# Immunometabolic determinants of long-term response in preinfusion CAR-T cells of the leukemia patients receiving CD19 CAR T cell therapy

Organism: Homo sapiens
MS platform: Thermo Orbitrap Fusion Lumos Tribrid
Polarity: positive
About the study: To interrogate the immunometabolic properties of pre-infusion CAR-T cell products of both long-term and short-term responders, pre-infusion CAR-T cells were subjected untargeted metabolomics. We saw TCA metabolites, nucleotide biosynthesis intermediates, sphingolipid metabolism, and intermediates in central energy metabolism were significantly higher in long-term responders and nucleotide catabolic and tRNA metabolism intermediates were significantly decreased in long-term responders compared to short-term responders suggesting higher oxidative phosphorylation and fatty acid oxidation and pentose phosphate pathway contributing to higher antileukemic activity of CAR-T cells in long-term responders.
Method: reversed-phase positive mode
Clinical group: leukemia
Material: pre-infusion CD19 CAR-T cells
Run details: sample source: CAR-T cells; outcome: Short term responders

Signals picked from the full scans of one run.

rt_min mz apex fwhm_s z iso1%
10.54 603.535 4.7e5 3 - -
10.54 710.395 3.9e5 3 - -
10.54 578.523 3.6e5 2 - -
10.54 1147.328 3.2e5 2 - -
10.54 202.088 2.6e5 4 - -
10.54 892.796 2.5e5 5 - -
10.54 904.830 2.4e5 3 - -
10.54 936.822 2.4e5 2 - -
10.54 899.788 2.3e5 3 - -
10.54 929.426 2.3e5 3 - -
10.54 1146.326 2.2e5 3 - -
10.54 880.745 2.1e5 7 - -
10.54 503.108 1.9e5 8 - -
10.54 605.550 1.9e5 4 - -
10.54 910.805 1.9e5 18 - -
10.54 812.612 1.7e5 3 - -
10.55 654.333 7.3e5 3 1 35
10.55 178.286 6.3e5 3 - -
10.55 124.052 3.9e5 3 - -
10.57 112.087 1.3e6 4 - -
10.57 123.079 1.1e6 3 - -
10.57 138.102 7.3e5 5 - -
10.57 192.124 6.2e5 3 - -
10.57 200.093 3.9e5 3 - -
10.57 270.252 2.8e5 8 - -
10.57 1210.812 2.3e5 5 1 76
10.57 147.067 2.2e5 3 - -
10.57 108.056 2.1e5 3 - -
10.57 124.090 1.8e5 6 - -
10.58 270.242 6.8e5 23 - -
10.59 268.238 1.8e5 4 - -
10.61 334.311 2.5e5 7 - -
10.62 124.052 4.0e5 6 - -
10.62 384.347 2.3e5 4 - -
10.63 338.342 1.0e6 7 1 25
10.63 450.379 4.3e5 4 1 34
10.63 774.595 2.1e5 4 1 50
10.64 415.342 1.2e6 4 1 24
10.64 341.305 5.2e5 4 - -
10.65 730.568 2.9e5 4 1 39
10.66 137.082 7.2e5 3 - -
10.66 140.118 3.3e5 4 - -
10.66 212.237 2.4e5 19 - -
10.66 114.102 1.9e5 6 - -
10.66 181.145 1.7e5 4 - -
10.66 686.542 5.2e5 2 1 31
10.66 601.519 2.1e5 11 - -
10.66 679.448 1.8e5 3 - -
10.67 189.114 3.5e5 5 - -
10.67 181.108 3.2e5 5 - -
10.67 206.140 2.7e5 5 - -
10.67 575.504 2.5e5 5 - -
10.67 108.056 2.2e5 5 - -
10.68 136.087 1.4e6 3 - -
10.68 111.092 1.3e6 5 - -
10.68 126.102 1.3e6 5 1 10
10.68 138.102 9.0e5 5 - -
10.68 175.098 6.6e5 4 - -
10.68 178.109 6.2e5 5 - -
10.68 177.114 5.7e5 4 - -
10.68 148.087 4.8e5 4 - -
10.68 200.093 4.0e5 4 - -
10.68 188.093 3.9e5 4 - -
10.68 167.093 3.5e5 5 - -
10.68 167.129 3.4e5 4 - -
10.68 152.118 3.3e5 4 - -
10.68 152.082 3.1e5 4 - -
10.68 179.129 3.0e5 4 - -
10.68 139.098 2.8e5 4 - -
10.68 180.124 2.4e5 4 - -
10.68 214.109 2.4e5 4 - -
10.68 156.077 2.4e5 5 - -
10.68 191.129 2.3e5 4 - -
10.68 173.082 2.2e5 4 - -
10.68 162.102 2.2e5 5 - -
10.68 218.140 2.1e5 5 - -
10.68 209.103 2.1e5 5 - -
10.68 219.135 2.0e5 4 - -
10.68 164.101 1.8e5 4 - -
10.68 121.076 1.8e5 5 - -
10.68 241.120 1.8e5 5 - -
10.69 176.093 5.6e5 5 - -
10.69 229.120 3.0e5 5 - -
10.69 203.104 2.5e5 5 - -
10.69 193.108 2.1e5 4 - -
10.69 215.104 1.9e5 5 - -
10.69 206.104 1.9e5 4 - -
10.70 123.080 3.5e5 9 - -
10.70 642.515 3.2e5 4 - -
10.71 875.789 9.1e5 6 - -
10.71 577.519 5.7e5 6 - -
10.71 598.489 5.1e5 3 1 41
10.71 849.773 3.0e5 5 - -
10.71 898.786 2.2e5 5 - -
10.71 423.384 2.2e5 6 - -
10.71 872.770 1.7e5 11 - -
10.72 124.052 3.5e5 4 - -
10.75 128.118 6.6e5 11 - -
10.75 554.463 6.4e5 4 1 31
10.75 966.630 3.8e5 3 1 71
10.75 1074.305 3.6e5 8 - -
10.75 851.789 3.4e5 5 - -
10.75 1073.308 2.8e5 17 - -
10.75 950.635 2.6e5 3 1 48
10.75 901.803 2.5e5 14 - -
10.75 1148.324 2.5e5 11 - -
10.75 194.140 2.0e5 11 - -
10.75 169.108 1.9e5 6 - -
10.75 938.838 1.8e5 3 - -
10.76 694.521 1.1e6 6 2 82
10.76 123.079 8.7e5 4 - -
10.76 879.741 3.6e5 4 1 62
10.76 183.088 2.9e5 7 - -
10.76 231.135 2.8e5 7 - -
10.76 1072.307 2.6e5 6 - -
10.76 284.241 2.4e5 4 - -
10.76 108.056 2.2e5 4 - -
10.76 486.452 2.2e5 7 1 37
10.76 123.067 2.1e5 6 - -
10.76 195.088 1.9e5 5 - -
10.76 206.104 1.9e5 6 - -
10.76 484.437 1.9e5 7 - -
10.77 125.090 1.3e6 4 - -
10.77 153.113 1.2e6 12 1 9
10.77 512.468 1.1e6 2 1 41
10.77 341.305 6.6e5 3 - -
10.77 510.437 5.7e5 3 1 25
10.77 204.124 4.8e5 4 - -
10.77 881.756 4.5e5 3 - -
10.77 129.066 3.8e5 6 - -
10.77 466.410 3.5e5 3 1 29
10.77 632.634 3.0e5 3 - -
10.77 162.103 2.7e5 4 - -
10.77 187.098 2.2e5 6 - -
10.77 107.060 2.2e5 18 - -
10.77 352.340 2.1e5 4 - -
10.78 192.124 6.1e5 4 - -
10.78 217.120 5.7e5 4 - -
10.79 164.118 2.8e5 4 - -
10.79 140.118 2.7e5 6 - -
10.81 340.357 2.6e5 5 - -
10.82 136.087 9.6e5 5 - -
10.85 621.311 7.7e5 3 1 39
10.85 366.373 2.1e5 7 - -
10.85 638.337 2.0e5 3 - -
10.86 122.071 9.8e5 4 - -
10.86 139.098 1.8e5 3 - -
10.87 355.070 7.9e5 5 1 25
10.87 371.101 6.8e5 5 1 29
10.87 114.091 5.2e5 16 - -
10.87 124.052 3.6e5 5 - -
10.87 445.120 3.6e5 5 1 43
10.87 223.064 2.5e5 3 - -
10.88 146.980 5.5e5 69 - -
10.90 950.635 3.9e5 3 1 63
10.90 139.074 3.2e5 3 - -
10.90 955.590 4.4e5 2 1 55
10.90 139.097 1.9e5 2 - -
10.91 115.123 5.3e5 8 - -
10.93 341.305 1.2e6 3 1 23
10.93 512.468 1.0e6 3 - -
10.93 359.316 4.1e5 3 - -
10.94 747.593 2.1e5 4 1 53
10.95 165.983 2.6e5 3 - -
10.95 125.084 2.2e5 5 - -
10.95 124.092 1.7e5 9 - -
10.96 685.436 1.2e6 6 1 46
10.96 553.390 6.9e5 4 1 31
10.96 531.408 6.6e5 4 1 33
10.96 924.270 5.6e5 10 1 74
10.97 723.542 6.5e5 7 2 68
10.97 927.268 2.7e5 12 - -
10.99 178.285 6.3e5 3 - -
11.00 123.079 1.1e6 5 - -
11.00 179.093 8.2e5 7 - -
11.00 128.118 7.7e5 2 - -
11.00 138.066 4.2e5 6 - -
11.00 179.129 3.6e5 4 - -
11.00 140.118 3.5e5 3 - -
11.00 121.063 3.2e5 6 - -
11.00 155.129 3.0e5 3 - -
11.00 135.079 2.8e5 12 - -
11.00 177.077 1.9e5 6 - -
11.00 681.484 7.1e5 9 - -
11.00 284.295 6.0e5 5 1 21
11.00 926.268 4.7e5 12 - -
11.00 608.395 4.0e5 10 1 20
11.00 152.082 3.8e5 2 - -
11.00 1210.810 3.5e5 4 1 76
11.00 793.528 3.3e5 10 - -
11.00 666.464 2.8e5 11 - -
11.02 708.510 4.3e5 11 1 45
11.02 551.329 2.2e5 11 1 53
11.03 721.507 1.1e6 9 1 47
11.03 607.391 8.7e5 9 - -
11.03 706.496 8.0e5 9 1 47
11.03 178.284 3.9e5 2 - -
11.03 682.487 1.8e5 8 - -
11.04 165.113 1.4e6 5 1 8
11.04 138.102 1.4e6 5 - -
11.04 161.082 1.4e6 7 - -
11.04 128.118 1.0e6 2 - -
11.04 175.098 9.5e5 5 1 9
11.04 190.109 8.6e5 5 - -
11.04 177.114 8.1e5 5 - -
11.04 167.129 7.4e5 2 - -
11.04 200.093 7.3e5 2 - -
11.04 140.118 5.3e5 2 - -
11.04 152.118 5.2e5 2 - -
11.04 204.124 5.0e5 5 - -
11.04 194.140 4.8e5 2 - -
11.04 152.082 4.7e5 5 - -
11.04 179.129 4.6e5 4 - -
11.04 139.098 3.9e5 2 - -
11.04 206.140 3.9e5 5 - -
11.04 229.120 3.7e5 5 - -
11.04 214.109 3.6e5 3 - -
11.04 162.102 3.2e5 5 - -
11.04 231.135 3.0e5 7 - -
11.04 180.124 3.0e5 3 - -
11.04 164.101 3.0e5 5 - -
11.04 170.092 3.0e5 8 - -
11.04 147.067 3.0e5 2 - -
11.04 193.108 2.8e5 3 - -
11.04 218.140 2.8e5 5 - -
11.04 160.074 2.7e5 5 - -
11.04 177.077 2.6e5 3 - -
11.04 159.066 2.6e5 3 - -
11.04 169.145 2.5e5 4 - -
11.04 193.145 2.4e5 6 - -
11.04 209.103 2.1e5 7 - -
11.04 166.134 2.1e5 7 - -
11.04 162.090 1.8e5 7 - -
11.04 794.531 1.7e5 11 - -
11.06 124.052 3.4e5 5 - -
11.09 217.120 1.4e6 2 - -
11.09 192.124 1.1e6 3 - -
11.09 486.452 5.0e5 3 - -
11.09 879.741 4.8e5 8 1 65
11.09 882.760 3.2e5 8 - -
11.09 484.437 3.0e5 3 - -
11.09 284.240 2.7e5 3 - -
11.12 934.640 9.1e5 3 1 63
11.12 852.250 3.1e5 9 - -
11.12 915.762 2.6e5 9 - -
11.12 944.796 2.2e5 4 - -
11.12 897.748 1.9e5 8 - -
11.12 939.595 1.9e5 3 - -
11.12 319.300 2.9e5 3 - -
11.15 178.283 6.7e5 3 - -
11.15 115.050 3.9e5 3 - -
11.15 352.340 1.7e5 5 - -
11.16 138.102 1.3e6 2 1 8
11.16 179.129 4.8e5 2 - -
11.16 152.118 4.3e5 2 - -
11.16 125.107 3.8e5 2 - -
11.16 123.092 3.4e5 6 - -
11.16 139.098 3.4e5 4 - -
11.16 191.129 3.3e5 3 - -
11.16 162.103 3.1e5 2 - -
11.16 156.077 3.0e5 37 - -
11.16 218.140 2.8e5 3 - -
11.16 180.124 2.8e5 3 - -
11.16 173.082 2.3e5 4 - -
11.16 121.076 2.3e5 3 - -
11.16 195.088 1.8e5 7 - -
11.18 881.755 5.6e5 8 - -
11.18 752.562 4.7e5 10 - -
11.18 212.237 4.4e5 4 - -
11.18 943.792 3.1e5 9 - -
11.18 284.240 2.7e5 3 - -
11.18 929.426 2.4e5 9 - -
11.18 941.777 1.9e5 6 - -
11.19 149.023 1.1e6 3 - -
11.19 483.405 4.3e5 2 - -
11.20 128.118 9.9e5 2 - -
11.20 167.129 6.4e5 2 - -
11.20 140.118 5.7e5 2 - -
11.20 155.129 3.6e5 2 - -
11.20 194.140 3.5e5 2 - -
11.20 181.145 3.0e5 5 - -
11.20 114.102 2.9e5 2 - -
11.20 154.134 2.8e5 2 - -
11.20 169.145 2.0e5 5 - -
11.20 139.123 1.7e5 5 - -
11.20 401.342 1.7e5 3 - -
11.22 753.064 3.8e5 7 - -
11.22 183.088 2.9e5 7 - -
11.22 473.318 2.6e5 3 - -
11.30 130.159 1.0e6 29 - -
11.30 784.584 9.5e5 3 1 38
11.30 483.405 8.6e5 2 - -
11.30 732.554 6.4e5 3 1 47
11.30 284.240 5.6e5 3 - -
11.30 810.598 4.9e5 3 1 42
11.30 486.452 4.8e5 3 1 35
11.30 128.082 4.1e5 4 - -
11.30 632.634 4.0e5 2 - -
11.30 879.741 3.4e5 5 - -
11.30 736.543 3.3e5 3 - -
11.30 520.509 3.1e5 2 - -
11.30 806.568 3.0e5 3 1 57
11.30 169.108 3.0e5 2 - -
11.30 929.426 2.8e5 3 - -
11.30 790.623 2.2e5 3 - -
11.30 647.459 2.2e5 9 - -
11.30 753.565 1.7e5 3 - -
11.30 360.275 1.7e5 4 - -
11.31 758.569 1.3e6 3 1 47
11.31 808.584 8.0e5 2 1 56
11.31 782.568 7.7e5 3 1 54
11.31 1000.287 6.2e5 2 1 49
11.31 999.289 5.5e5 5 - -
11.31 998.288 5.4e5 9 - -
11.31 212.237 4.8e5 2 - -
11.31 734.569 4.7e5 3 1 43
11.31 850.251 4.1e5 3 - -
11.31 814.631 3.0e5 2 1 63
11.31 915.762 3.0e5 2 - -
11.31 943.792 2.7e5 2 1 64
11.31 917.777 2.5e5 3 - -
11.31 746.606 2.5e5 3 1 47
11.31 941.777 2.3e5 2 1 69
11.31 780.552 2.2e5 3 - -
11.31 897.748 2.0e5 5 - -
11.31 832.584 1.9e5 3 - -
11.31 834.600 1.8e5 3 - -
11.31 756.552 1.8e5 3 - -
11.32 367.336 3.8e5 5 1 30
11.35 365.320 6.7e5 4 1 29
11.35 383.331 5.0e5 4 1 27
11.35 685.204 2.2e5 13 - -
11.36 165.983 1.8e5 3 - -
11.37 124.092 2.1e5 9 - -
11.38 124.052 3.8e5 21 - -
11.41 124.090 2.3e5 7 - -
11.44 175.098 7.7e5 3 - -
11.45 169.108 6.6e5 2 - -
11.45 206.140 6.4e5 2 - -
11.45 231.135 6.2e5 3 - -
11.45 218.140 6.1e5 2 - -
11.45 139.098 5.8e5 3 - -
11.45 243.135 5.4e5 3 - -
11.45 179.129 5.3e5 3 - -
11.45 219.135 4.7e5 2 - -
11.45 245.151 4.7e5 2 - -
11.45 170.092 4.4e5 3 - -
11.45 258.146 4.2e5 2 - -
11.45 166.097 4.2e5 21 - -
11.45 208.119 4.0e5 2 - -
11.45 814.632 3.6e5 3 - -
11.45 166.109 3.6e5 3 - -
11.45 284.162 3.3e5 3 - -
11.45 193.108 3.2e5 3 - -
11.45 806.568 3.2e5 2 - -
11.45 220.119 3.2e5 3 - -
11.45 114.102 3.1e5 3 - -
11.45 209.103 3.1e5 15 - -
11.45 155.129 3.1e5 3 - -
11.45 257.151 3.0e5 2 - -
11.45 242.115 3.0e5 2 - -
11.45 233.115 2.9e5 5 - -
11.45 205.120 2.9e5 3 - -
11.45 222.135 2.8e5 3 - -
11.45 781.584 2.8e5 8 - -
11.45 194.104 2.7e5 5 - -
11.45 244.130 2.6e5 2 - -
11.45 226.952 2.4e5 3 - -
11.45 272.162 2.4e5 3 - -
11.45 283.141 2.1e5 4 - -
11.45 220.156 2.1e5 6 - -
11.45 201.113 2.0e5 8 - -
11.45 221.151 2.0e5 3 - -
11.45 284.295 1.9e5 4 - -
11.45 247.130 1.7e5 5 - -
11.46 880.745 2.0e5 5 - -
11.50 401.342 8.7e5 4 1 28
11.50 782.085 3.2e5 5 - -
11.50 454.426 1.7e5 4 - -
11.51 139.074 3.4e5 2 - -
11.53 136.087 8.3e5 2 - -
11.54 124.052 3.7e5 8 - -
11.56 137.082 8.0e5 4 - -
11.56 127.087 4.4e5 168 - -
11.59 1194.816 9.1e5 4 1 70
11.60 136.087 1.2e6 7 - -
11.60 200.093 4.0e5 10 - -
11.64 355.070 6.2e5 6 1 24
11.64 371.101 3.5e5 7 - -
11.64 429.089 3.3e5 3 1 29
11.64 445.120 2.8e5 5 1 40
11.65 178.284 3.6e5 5 - -
11.65 124.052 4.4e5 6 - -
11.66 122.071 1.3e6 2 - -
11.66 131.081 2.0e5 29 - -
11.70 190.109 1.3e6 3 - -
11.70 176.093 1.2e6 3 - -
11.70 150.103 1.2e6 3 - -
11.70 137.082 1.1e6 3 - -
11.70 177.114 1.1e6 3 - -
